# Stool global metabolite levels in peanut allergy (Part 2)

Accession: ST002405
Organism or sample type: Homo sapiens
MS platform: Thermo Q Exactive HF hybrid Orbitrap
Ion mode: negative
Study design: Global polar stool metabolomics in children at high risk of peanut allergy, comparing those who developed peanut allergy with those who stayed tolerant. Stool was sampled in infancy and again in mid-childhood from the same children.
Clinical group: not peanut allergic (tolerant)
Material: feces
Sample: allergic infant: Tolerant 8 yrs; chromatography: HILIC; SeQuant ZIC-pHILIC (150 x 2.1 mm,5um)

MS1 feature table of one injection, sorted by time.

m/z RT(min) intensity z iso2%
174.040 10.49 5.9e4 - -
272.062 10.51 3.1e5 - -
181.071 10.51 3.1e5 - -
214.072 10.51 1.7e5 1 -
287.077 10.51 1.4e5 1 -
121.029 10.51 1.4e5 - -
95.979 10.51 6.7e4 - -
90.970 10.53 2.2e5 - -
207.051 10.53 1.4e5 - -
115.003 10.53 1.4e5 - -
125.035 10.53 1.3e5 - -
205.035 10.53 8.7e4 - -
91.039 10.53 8.3e4 - -
318.131 10.53 4.8e4 - -
187.061 10.55 2.3e5 1 -
340.151 10.60 8.0e4 - -
375.114 10.62 2.3e5 1 -
123.901 10.62 8.6e4 - -
129.055 10.62 8.4e4 - -
139.022 10.62 5.9e4 - -
165.001 10.65 2.1e5 - -
165.078 10.65 1.4e5 - -
94.963 10.65 4.4e4 - -
131.090 10.67 8.6e4 - -
434.178 10.69 1.6e5 1 -
238.072 10.69 1.2e5 - -
339.074 10.69 1.0e5 - -
337.078 10.69 8.6e4 - -
125.035 10.69 7.0e4 - -
489.146 10.69 5.6e4 - -
225.085 10.69 4.5e4 - -
257.114 10.71 3.1e5 1 -
201.040 10.71 1.6e5 - -
246.044 10.71 1.4e5 - -
331.088 10.71 1.3e5 - -
128.071 10.71 5.4e4 - -
165.078 10.74 2.5e5 - -
160.061 10.74 1.9e5 - -
281.088 10.74 1.7e5 - -
339.093 10.74 1.4e5 1 -
239.077 10.74 1.2e5 - -
230.013 10.74 1.2e5 - -
213.076 10.74 1.1e5 - -
222.098 10.74 6.3e4 - -
270.110 10.74 6.1e4 - -
307.067 10.76 2.4e5 1 -
282.109 10.76 1.6e5 - -
282.086 10.76 1.3e5 - -
175.061 10.76 1.1e5 - -
345.140 10.76 1.0e5 - -
383.167 10.76 9.3e4 - -
352.093 10.76 8.8e4 - -
252.062 10.76 6.9e4 - -
349.102 10.76 5.2e4 - -
264.055 10.76 4.7e4 - -
177.076 10.80 2.3e5 - -
272.077 10.80 8.2e4 - -
148.043 10.80 8.1e4 - -
232.967 10.80 7.3e4 - -
283.094 10.80 5.9e4 - -
284.105 10.80 5.7e4 - -
358.055 10.80 5.4e4 - -
74.993 10.80 5.1e4 - -
119.053 10.82 2.4e5 - -
111.019 10.82 1.7e5 - -
284.125 10.82 1.6e5 - -
129.019 10.82 1.0e5 - -
280.083 10.82 9.8e4 - -
89.038 10.82 7.1e4 - -
327.012 10.82 6.3e4 - -
327.226 10.82 5.7e4 - -
189.076 10.85 2.4e5 - -
275.125 10.85 1.9e5 - -
262.093 10.85 1.6e5 - -
206.067 10.85 1.4e5 - -
220.082 10.85 9.1e4 - -
201.007 10.85 8.9e4 - -
158.045 10.85 8.5e4 - -
285.113 10.85 8.3e4 - -
199.024 10.85 6.7e4 - -
255.051 10.85 6.1e4 - -
178.071 10.85 5.9e4 - -
272.089 10.85 5.7e4 - -
234.062 10.85 5.7e4 - -
92.021 10.85 5.3e4 - -
393.151 10.85 5.0e4 - -
147.029 10.85 4.8e4 - -
118.026 10.87 2.3e5 - -
143.107 10.87 2.3e5 - -
267.072 10.87 2.0e5 - -
115.076 10.87 1.7e5 - -
224.056 10.87 1.5e5 - -
144.066 10.87 1.5e5 - -
118.074 10.87 1.4e5 - -
191.019 10.87 1.3e5 - -
173.009 10.87 1.3e5 - -
91.039 10.87 7.7e4 - -
88.039 10.87 6.9e4 - -
95.013 10.87 6.8e4 - -
117.074 10.87 6.7e4 - -
320.097 10.87 6.6e4 - -
95.979 10.87 5.6e4 - -
128.527 10.87 5.5e4 - -
114.027 10.87 5.5e4 - -
305.088 10.90 2.6e5 1 -
250.093 10.90 1.3e5 - -
74.024 10.90 1.1e5 - -
213.040 10.90 1.0e5 - -
129.055 10.90 8.4e4 - -
96.976 10.90 8.3e4 - -
110.024 10.90 8.0e4 - -
212.056 10.90 6.5e4 - -
265.056 10.90 6.3e4 - -
155.009 10.90 6.3e4 - -
213.077 10.90 5.6e4 - -
209.057 10.90 5.3e4 - -
158.043 10.90 5.3e4 - -
286.105 10.90 5.1e4 - -
277.056 10.90 4.9e4 - -
98.024 10.90 4.5e4 - -
123.061 10.92 1.7e5 - -
196.061 10.92 1.2e5 - -
372.123 10.92 9.1e4 - -
233.096 10.92 7.9e4 - -
185.045 10.92 6.5e4 - -
277.104 10.92 6.0e4 - -
199.060 10.92 5.4e4 - -
155.059 10.92 4.9e4 - -
243.098 10.95 2.1e5 - -
99.044 10.95 1.1e5 - -
255.072 10.95 1.0e5 - -
115.039 10.95 9.8e4 - -
129.019 10.95 8.4e4 - -
90.027 10.95 8.1e4 - -
131.071 10.95 6.8e4 - -
202.033 10.95 5.2e4 - -
151.003 10.95 4.9e4 - -
101.060 10.97 1.5e5 - -
176.044 10.97 1.3e5 - -
99.044 10.97 1.2e5 - -
133.086 10.97 8.9e4 - -
235.170 10.97 7.0e4 - -
309.109 10.97 6.9e4 - -
128.035 10.97 6.6e4 - -
128.071 10.97 6.5e4 - -
309.132 10.97 4.8e4 - -
105.935 10.97 4.8e4 - -
375.114 11.00 2.0e5 1 -
111.019 11.00 1.8e5 - -
154.096 11.00 1.2e5 - -
217.071 11.00 1.2e5 - -
154.026 11.00 1.1e5 - -
261.062 11.00 1.1e5 - -
194.979 11.00 8.4e4 - -
399.095 11.00 7.4e4 - -
72.008 11.00 7.4e4 - -
215.067 11.00 5.8e4 - -
217.033 11.00 4.9e4 - -
280.104 11.03 1.2e5 - -
382.104 11.03 1.2e5 - -
391.110 11.03 7.9e4 - -
507.157 11.03 6.9e4 - -
341.135 11.03 5.2e4 - -
274.093 11.03 5.1e4 - -
247.046 11.03 5.1e4 - -
174.077 11.03 4.9e4 - -
194.406 11.03 4.8e4 - -
312.102 11.03 4.5e4 - -
130.050 11.05 1.4e5 - -
189.062 11.05 1.0e5 - -
292.104 11.05 9.7e4 - -
302.136 11.05 8.1e4 - -
125.035 11.05 5.9e4 - -
379.105 11.05 5.2e4 - -
93.000 11.05 5.2e4 - -
94.963 11.05 4.7e4 - -
187.024 11.07 1.6e5 - -
384.104 11.07 7.8e4 - -
125.024 11.07 6.0e4 - -
95.975 11.07 5.1e4 - -
537.168 11.07 5.0e4 - -
89.039 11.09 9.1e4 - -
154.096 11.09 9.0e4 - -
263.077 11.09 6.1e4 - -
117.055 11.09 5.6e4 - -
343.136 11.09 5.5e4 - -
126.055 11.09 5.4e4 - -
534.669 11.09 5.3e4 - -
169.050 11.09 5.1e4 - -
135.044 11.09 4.9e4 - -
193.071 11.11 1.5e5 - -
193.083 11.11 1.1e5 - -
133.086 11.11 8.1e4 - -
179.098 11.11 8.0e4 - -
231.051 11.11 8.0e4 - -
259.057 11.11 6.9e4 - -
182.045 11.11 6.5e4 - -
215.067 11.11 6.4e4 - -
176.044 11.11 6.1e4 - -
114.027 11.11 5.9e4 - -
194.046 11.11 4.6e4 - -
262.039 11.14 1.4e5 - -
171.029 11.14 1.4e5 - -
89.008 11.14 1.2e5 - -
229.083 11.14 1.0e5 - -
287.088 11.14 8.2e4 - -
335.129 11.14 7.6e4 - -
245.028 11.14 7.6e4 - -
207.033 11.14 7.5e4 - -
272.062 11.14 6.6e4 - -
284.027 11.14 6.1e4 - -
193.014 11.14 6.1e4 - -
117.019 11.14 5.9e4 - -
201.088 11.14 4.9e4 - -
124.040 11.14 4.6e4 - -
203.056 11.16 2.5e5 - -
231.098 11.16 1.7e5 - -
257.078 11.16 1.6e5 - -
95.013 11.16 1.4e5 - -
187.024 11.16 1.3e5 - -
245.078 11.16 1.2e5 - -
175.024 11.16 1.1e5 - -
129.055 11.16 1.1e5 - -
117.074 11.16 5.7e4 - -
264.109 11.16 5.1e4 - -
364.136 11.16 4.8e4 - -
305.135 11.18 2.4e5 - -
561.203 11.18 1.8e5 1 -
201.037 11.18 1.3e5 - -
160.061 11.18 1.2e5 - -
373.099 11.18 1.1e5 - -
314.088 11.18 9.2e4 - -
245.066 11.18 8.6e4 - -
327.093 11.18 8.5e4 - -
92.046 11.18 8.0e4 - -
269.067 11.18 7.8e4 - -
244.082 11.18 7.0e4 - -
269.114 11.18 6.8e4 - -
186.051 11.18 5.9e4 - -
99.008 11.18 5.2e4 - -
233.155 11.18 4.6e4 - -
94.996 11.18 4.5e4 - -
257.066 11.20 3.1e5 - -
195.101 11.20 2.8e5 - -
141.016 11.20 2.5e5 - -
248.077 11.20 1.9e5 - -
228.051 11.20 1.7e5 - -
111.019 11.20 1.3e5 - -
368.119 11.20 1.3e5 - -
272.089 11.20 1.2e5 - -
356.120 11.20 1.1e5 - -
179.099 11.20 1.0e5 - -
262.057 11.20 9.3e4 - -
375.108 11.20 8.7e4 - -
215.115 11.20 7.4e4 - -
187.050 11.20 6.9e4 - -
98.024 11.20 6.8e4 - -
275.077 11.20 6.8e4 - -
499.130 11.20 6.4e4 - -
75.044 11.20 6.0e4 - -
211.024 11.20 5.3e4 - -
372.116 11.20 5.2e4 - -
97.028 11.20 4.9e4 - -
103.039 11.20 4.8e4 - -
170.045 11.23 2.1e5 - -
189.077 11.23 1.8e5 - -
115.076 11.23 1.4e5 - -
225.061 11.23 1.3e5 - -
189.040 11.23 1.2e5 - -
211.036 11.23 1.1e5 - -
201.059 11.23 1.0e5 - -
290.088 11.23 9.8e4 - -
203.067 11.23 9.5e4 - -
168.027 11.23 9.1e4 - -
248.023 11.23 7.7e4 - -
131.090 11.23 7.0e4 - -
125.035 11.23 6.7e4 - -
103.998 11.23 6.7e4 - -
86.367 11.23 6.3e4 - -
297.083 11.23 6.3e4 - -
285.073 11.23 6.3e4 - -
473.166 11.23 6.2e4 - -
226.056 11.23 6.1e4 - -
85.028 11.25 2.2e5 - -
153.016 11.25 1.9e5 - -
217.029 11.25 1.6e5 - -
381.101 11.25 1.5e5 - -
223.046 11.25 1.5e5 - -
115.039 11.25 1.3e5 - -
190.018 11.25 1.2e5 - -
125.024 11.25 1.1e5 - -
146.013 11.25 8.6e4 - -
547.170 11.25 8.1e4 - -
72.992 11.25 8.0e4 - -
257.125 11.25 7.9e4 - -
278.088 11.25 7.5e4 - -
291.072 11.25 7.3e4 - -
188.092 11.25 7.3e4 - -
227.115 11.28 2.2e5 - -
381.084 11.28 1.6e5 - -
188.009 11.28 1.6e5 - -
133.086 11.28 1.1e5 - -
142.996 11.28 1.0e5 - -
357.104 11.28 1.0e5 - -
269.088 11.28 9.6e4 - -
266.088 11.28 8.4e4 - -
367.081 11.28 7.9e4 - -
264.072 11.28 4.7e4 - -
243.018 11.30 2.4e5 - -
128.034 11.30 2.0e5 - -
143.107 11.30 1.8e5 - -
159.066 11.30 1.7e5 - -
115.076 11.30 1.5e5 - -
220.178 11.30 1.5e5 - -
144.668 11.30 1.3e5 - -
144.066 11.30 1.2e5 - -
89.039 11.30 1.2e5 - -
107.881 11.30 1.1e5 - -
401.130 11.30 9.8e4 - -
255.051 11.30 9.6e4 - -
77.943 11.30 7.1e4 - -
232.028 11.30 5.4e4 - -
86.364 11.30 4.6e4 - -
72.031 11.33 3.1e5 - -
81.033 11.33 2.7e5 - -
288.120 11.33 2.7e5 - -
144.066 11.33 2.1e5 - -
309.083 11.33 1.9e5 - -
304.070 11.33 1.7e5 - -
246.062 11.33 1.4e5 - -
250.093 11.33 1.4e5 - -
111.019 11.33 1.3e5 - -
148.043 11.33 1.2e5 - -
146.022 11.35 2.7e5 - -
289.140 11.35 2.6e5 - -
85.029 11.35 2.3e5 - -
114.055 11.35 2.2e5 - -
283.264 11.35 1.6e5 - -
227.115 11.35 1.5e5 - -
233.103 11.35 1.3e5 - -
315.072 11.35 1.2e5 - -
366.109 11.35 1.2e5 - -
95.979 11.35 1.2e5 - -
115.039 11.35 1.0e5 - -
121.785 11.35 9.6e4 - -
86.362 11.35 9.4e4 - -
107.878 11.35 6.3e4 - -
155.065 11.35 5.4e4 - -
77.942 11.35 4.4e4 - -
145.433 11.38 1.4e5 - -
127.039 11.38 1.4e5 - -
326.117 11.38 9.6e4 - -
221.078 11.38 4.6e4 - -
72.032 11.41 2.7e5 - -
145.032 11.41 2.3e5 - -
267.098 11.41 1.9e5 - -
102.055 11.41 1.5e5 - -
226.035 11.41 1.3e5 - -
155.034 11.41 1.2e5 - -
145.117 11.41 9.5e4 - -
360.093 11.41 8.1e4 - -
149.045 11.43 1.9e5 - -
367.172 11.43 1.6e5 - -
163.060 11.43 1.4e5 - -
219.051 11.43 1.4e5 - -
254.078 11.43 1.2e5 - -
253.083 11.43 8.6e4 - -
201.008 11.43 8.6e4 - -
91.039 11.43 8.5e4 - -
178.017 11.43 8.2e4 - -
183.029 11.43 7.8e4 - -
136.040 11.43 7.2e4 - -
114.055 11.45 3.0e5 - -
138.019 11.45 1.4e5 - -
173.045 11.45 1.3e5 - -
209.045 11.45 7.3e4 - -
94.029 11.45 7.0e4 - -
144.077 11.48 8.5e4 - -
239.077 11.48 6.9e4 - -
129.091 11.48 6.6e4 - -
185.030 11.48 6.3e4 - -
156.066 11.48 5.9e4 - -
232.046 11.50 2.4e5 - -
229.035 11.50 1.5e5 - -
265.083 11.50 1.4e5 - -
178.043 11.50 1.1e5 - -
178.071 11.50 9.3e4 - -
275.125 11.50 8.0e4 - -
92.020 11.50 5.8e4 - -
96.976 11.50 5.1e4 - -
374.094 11.50 5.0e4 - -
144.975 11.52 1.8e5 - -
217.082 11.52 1.3e5 - -
166.054 11.52 1.1e5 - -
129.055 11.52 8.8e4 - -
153.018 11.52 7.9e4 - -
199.170 11.52 7.7e4 - -
201.040 11.52 7.1e4 - -
123.901 11.52 6.2e4 - -
312.102 11.52 5.8e4 - -
